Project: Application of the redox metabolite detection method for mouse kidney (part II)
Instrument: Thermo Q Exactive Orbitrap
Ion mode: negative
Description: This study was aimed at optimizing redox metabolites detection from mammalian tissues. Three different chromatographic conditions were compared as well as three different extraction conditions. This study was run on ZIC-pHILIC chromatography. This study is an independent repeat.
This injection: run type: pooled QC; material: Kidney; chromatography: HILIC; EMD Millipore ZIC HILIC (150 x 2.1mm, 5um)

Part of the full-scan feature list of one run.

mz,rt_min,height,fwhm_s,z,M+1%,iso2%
318.932,6.00,1.1e5,4,-,-,-
215.838,6.00,9.9e4,9,-,-,-
241.145,6.00,8.0e4,4,-,-,-
652.236,6.00,7.8e4,12,1,57,-
384.153,6.03,8.8e5,12,1,14,-
137.105,6.03,6.6e5,18,-,-,-
441.090,6.03,6.4e5,15,1,19,7
319.079,6.03,5.1e5,9,1,16,-
103.040,6.03,4.5e5,15,-,-,-
126.905,6.03,2.5e5,12,-,-,-
387.821,6.03,1.2e5,8,-,-,-
458.117,6.03,1.0e5,7,-,-,-
260.981,6.03,1.0e5,7,-,-,-
185.118,6.03,9.8e4,15,-,-,-
449.240,6.03,9.3e4,8,1,8,-
769.318,6.03,9.0e4,7,-,-,-
228.205,6.03,8.5e4,6,-,-,-
98.025,6.03,8.4e4,79,-,-,-
356.129,6.03,8.2e4,11,-,-,-
235.170,6.05,1.4e5,82,-,-,-
103.004,6.05,1.1e5,18,-,-,-
285.146,6.05,1.0e5,10,-,-,-
475.352,6.05,9.4e4,10,-,-,-
433.114,6.05,8.9e4,9,-,-,-
229.083,6.05,8.7e4,6,-,-,-
407.139,6.05,8.0e4,6,-,-,-
157.051,6.05,7.7e4,13,-,-,-
283.069,6.08,3.7e5,10,-,-,-
244.094,6.08,3.7e5,11,-,-,-
344.036,6.08,1.8e5,15,-,-,-
339.058,6.08,1.4e5,13,1,22,-
273.025,6.08,1.1e5,7,-,-,-
459.101,6.08,9.0e4,16,1,45,-
219.015,6.08,8.9e4,12,-,-,-
134.048,6.08,8.3e4,31,-,-,-
201.113,6.10,8.9e5,16,1,11,-
389.013,6.10,2.6e5,13,1,22,3
395.060,6.10,1.5e5,34,1,26,-
463.072,6.10,1.5e5,19,1,26,-
146.028,6.10,1.1e5,22,-,-,-
